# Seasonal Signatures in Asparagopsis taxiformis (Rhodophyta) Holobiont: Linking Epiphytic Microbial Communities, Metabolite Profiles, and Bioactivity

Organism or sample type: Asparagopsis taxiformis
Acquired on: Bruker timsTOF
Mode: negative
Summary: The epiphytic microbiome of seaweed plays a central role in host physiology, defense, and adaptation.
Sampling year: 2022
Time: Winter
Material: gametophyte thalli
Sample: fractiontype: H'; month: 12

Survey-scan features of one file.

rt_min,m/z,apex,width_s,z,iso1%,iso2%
0.46,376.7301,4.2e3,7,-,-,-
0.49,430.6296,4.0e3,7,-,-,-
0.49,432.6293,3.5e3,7,-,-,-
0.49,113.0227,3.2e3,9,-,-,-
0.49,150.9223,2.7e3,7,-,-,-
0.52,406.7211,3.9e3,7,-,-,-
0.52,348.8027,3.6e3,5,-,-,-
0.52,174.9023,3.2e3,7,-,-,-
0.52,115.0762,3.1e3,7,-,-,-
0.52,103.0037,3.1e3,7,-,-,-
0.52,350.7331,2.8e3,7,-,-,-
0.52,306.8025,2.6e3,7,-,-,-
0.52,438.6233,2.6e3,7,-,-,-
0.55,181.0096,4.3e3,10,-,-,-
0.55,356.9994,3.7e3,7,-,-,-
0.55,224.8155,3.5e3,7,-,-,-
0.55,302.7877,3.0e3,12,-,-,-
0.61,254.8176,4.2e3,14,-,-,-
0.61,312.8229,2.5e3,27,-,-,-
0.64,159.0149,4.4e3,9,-,-,-
0.64,342.6754,3.7e3,9,-,-,-
0.64,202.8359,2.6e3,19,-,-,-
0.64,198.8401,2.4e3,19,-,-,-
0.64,359.0150,2.0e3,15,-,-,-
0.64,234.9760,1.7e3,6,-,-,-
0.64,469.5792,1.7e3,6,-,-,-
0.66,220.9960,3.4e3,30,-,-,-
0.66,344.6725,2.3e3,8,-,-,-
0.66,160.9768,2.2e3,12,-,-,-
0.66,157.0358,2.0e3,15,-,-,-
0.66,144.9648,1.2e3,9,-,-,-
0.69,332.9819,2.4e3,9,-,-,-
0.69,517.5659,1.9e3,8,-,-,-
0.71,388.6635,4.1e3,12,-,-,-
0.71,515.5674,2.0e3,11,-,-,-
0.77,439.6475,3.4e3,36,-,-,-
0.77,263.8357,1.4e3,9,-,-,-
0.79,214.8938,4.3e3,17,-,-,-
0.79,261.8376,1.8e3,9,-,-,-
0.79,216.8910,1.3e3,7,-,-,-
0.81,442.6429,2.3e3,42,-,-,-
0.81,435.6523,1.8e3,36,-,-,-
0.83,212.8961,3.1e3,19,-,-,-
0.85,309.8235,2.8e3,20,-,-,-
0.90,260.8417,4.3e3,33,-,-,-
0.92,271.8443,1.6e3,35,-,-,-
0.95,256.8457,4.0e3,31,-,-,-
1.05,298.9017,1.6e3,87,-,-,-
1.10,382.8180,1.4e3,10,-,-,-
1.17,404.7251,2.3e3,54,-,-,-
1.21,190.9189,2.0e3,78,-,-,-
1.24,448.6457,2.8e3,61,-,-,-
1.29,531.6299,2.8e3,57,-,-,-
1.46,224.8364,1.3e3,10,-,-,-
1.48,166.8978,1.8e3,25,-,-,-
1.53,309.8235,1.1e3,8,-,-,-
1.64,444.6435,4.1e3,78,-,-,-
1.64,234.9761,1.3e3,17,-,-,-
1.65,255.2334,2.0e3,74,-,-,-
1.67,227.8308,2.4e3,78,-,-,-
1.72,446.6407,2.4e3,78,-,-,-
1.77,256.8911,2.9e3,119,-,-,-
1.83,312.8237,1.4e3,25,-,-,-
1.93,219.9074,1.4e3,25,-,-,-
1.95,388.8352,2.6e3,81,-,-,-
1.95,232.8972,1.5e3,27,-,-,-
2.00,282.8713,1.2e3,5,-,-,-
2.03,338.8614,1.6e3,19,-,-,-
2.03,305.8762,1.5e3,10,-,-,-
2.05,322.8631,2.9e3,99,-,-,-
2.05,335.8534,1.7e3,20,-,-,-
2.05,234.9766,1.4e3,10,-,-,-
2.09,235.9056,2.3e3,152,-,-,-
2.12,285.8794,2.2e3,41,-,-,-
2.12,252.8934,1.9e3,63,-,-,-
2.14,116.9507,1.9e3,219,-,-,-
2.15,198.9540,1.7e3,125,-,-,-
2.24,494.7986,1.2e3,6,-,-,-
2.27,305.8758,1.5e3,29,-,-,-
2.29,134.9236,1.7e3,136,-,-,-
2.31,255.2335,1.5e3,85,-,-,-
2.39,280.8748,1.3e3,10,-,-,-
2.41,255.9017,1.4e3,8,-,-,-
2.48,346.8475,1.4e3,43,-,-,-
2.50,100.9859,1.4e3,17,-,-,-
2.51,285.8792,1.7e3,15,-,-,-
2.51,428.8270,1.7e3,69,-,-,-
2.55,338.8618,1.4e3,27,-,-,-
2.57,280.8750,1.4e3,9,-,-,-
2.67,494.7997,1.2e3,11,-,-,-
2.77,234.9765,1.2e3,7,-,-,-
2.89,280.8750,1.1e3,10,-,-,-
2.93,132.9822,1.3e3,15,-,-,-
3.05,264.9261,2.2e3,202,-,-,-
3.08,494.7981,1.0e3,6,-,-,-
3.13,285.8794,1.3e3,13,-,-,-
3.15,308.8844,1.3e3,5,-,-,-
3.17,338.8608,1.3e3,9,-,-,-
3.25,132.9817,1.3e3,7,-,-,-
3.48,346.8475,1.7e3,81,-,-,-
3.49,428.8277,1.6e3,71,-,-,-
3.58,334.8159,1.5e3,22,-,-,-
3.70,204.9131,1.2e3,8,-,-,-
3.77,414.8492,1.3e3,14,-,-,-
3.80,362.7354,1.5e3,8,-,-,-
3.82,255.2332,1.4e3,11,-,-,-
3.84,370.8895,1.1e3,12,-,-,-
3.87,360.7370,4.1e3,39,-,-,-
3.87,356.7414,1.7e3,27,-,-,-
3.89,308.8843,2.0e3,39,-,-,-
3.90,358.7387,4.1e3,42,-,-,-
3.94,255.9017,1.4e3,8,-,-,-
3.96,216.8327,1.1e3,10,-,-,-
3.97,256.8909,1.1e3,10,-,-,-
3.99,372.8229,1.4e3,9,-,-,-
4.01,156.9433,3.1e3,220,-,-,-
4.01,494.7987,1.3e3,31,-,-,-
4.02,370.8900,1.3e3,8,-,-,-
4.04,500.8154,1.7e3,88,-,-,-
4.04,198.9540,1.2e3,38,-,-,-
4.09,308.8844,1.7e3,40,-,-,-
4.13,144.9756,2.3e3,116,-,-,-
4.13,188.9056,1.4e3,27,-,-,-
4.13,361.8668,1.3e3,13,-,-,-
4.16,288.8877,4.0e3,182,-,-,-
4.16,378.7645,1.8e3,21,-,-,-
4.16,291.8966,1.7e3,10,-,-,-
4.18,100.9858,3.2e3,167,-,-,-
4.18,306.8978,2.8e3,132,-,-,-
4.20,270.9435,1.2e3,10,-,-,-
4.21,406.7245,1.4e3,10,-,-,-
4.21,341.8703,1.2e3,15,-,-,-
4.21,226.8311,1.1e3,7,-,-,-
4.23,380.7630,2.0e3,18,-,-,-
4.23,262.9079,1.9e3,184,-,-,-
4.25,424.7755,4.1e3,16,-,-,-
4.25,422.7776,3.3e3,22,-,-,-
4.30,420.1878,3.5e3,7,-,-,-
4.33,264.8191,1.9e3,21,-,-,-
4.35,255.2334,1.4e3,25,-,-,-
4.37,246.9294,1.2e3,27,-,-,-
4.40,262.8213,2.2e3,25,-,-,-
4.44,291.8964,1.6e3,31,-,-,-
4.45,204.9709,1.5e3,54,-,-,-
4.47,270.9432,1.4e3,12,-,-,-
4.52,510.5871,2.5e3,13,-,-,-
4.52,512.5843,1.1e3,6,-,-,-
4.54,508.5889,2.5e3,14,-,-,-
4.56,347.1254,2.0e3,14,-,-,-
4.57,434.8443,2.4e3,126,-,-,-
4.57,144.9650,1.4e3,10,-,-,-
4.61,516.7114,2.1e3,13,-,-,-
4.63,514.7128,2.1e3,11,-,-,-
4.63,246.9286,1.4e3,11,-,-,-
4.68,416.8426,1.4e3,56,-,-,-
4.68,255.2331,1.4e3,10,-,-,-
4.71,426.7509,4.3e3,9,-,-,-
4.71,424.7532,2.6e3,7,-,-,-
4.78,157.1237,1.6e3,8,-,-,-
4.78,182.9890,1.2e3,10,-,-,-
4.80,350.8705,2.0e3,149,-,-,-
4.80,310.8782,2.0e3,168,-,-,-
4.81,400.8685,4.2e3,143,-,-,-
4.83,188.9057,1.6e3,82,-,-,-
4.87,410.8548,1.8e3,7,-,-,-
4.87,218.8311,1.5e3,35,-,-,-
4.89,315.0991,1.5e3,10,-,-,-
4.89,412.8532,1.2e3,9,-,-,-
4.91,440.8609,2.0e3,147,-,-,-
4.91,506.8337,1.2e3,10,-,-,-
4.93,156.0669,2.9e3,9,-,-,-
5.03,326.7259,1.6e3,18,-,-,-
5.05,328.7235,2.2e3,24,-,-,-
5.05,180.8274,1.4e3,49,-,-,-
5.07,174.8413,1.5e3,18,-,-,-
5.11,116.9506,1.3e3,14,-,-,-
5.15,368.7765,2.6e3,9,-,-,-
5.17,299.0451,2.4e3,32,-,-,-
5.17,370.7739,2.3e3,5,-,-,-
5.19,127.0038,4.3e3,13,-,-,-
5.19,146.9493,3.4e3,8,-,-,-
5.19,274.7947,2.8e3,9,-,-,-
5.19,238.7540,2.1e3,5,-,-,-
5.19,230.8491,2.1e3,10,-,-,-
5.19,256.8871,1.6e3,8,-,-,-
5.19,348.7372,1.3e3,5,-,-,-
5.19,312.8231,1.3e3,9,-,-,-
5.21,240.7520,2.2e3,7,-,-,-
5.21,276.7937,1.9e3,7,-,-,-
5.21,346.7391,1.8e3,5,-,-,-
5.21,144.9649,1.6e3,139,-,-,-
5.21,506.8331,1.2e3,19,-,-,-
5.24,301.0525,2.4e3,23,-,-,-
5.29,389.1612,3.8e3,8,-,-,-
5.29,219.0699,3.7e3,12,-,-,-
5.29,158.8452,2.4e3,38,-,-,-
5.29,508.5729,1.9e3,4,-,-,-
5.31,221.0673,3.9e3,29,-,-,-
5.31,394.7252,2.3e3,4,-,-,-
5.31,454.6774,2.1e3,5,-,-,-
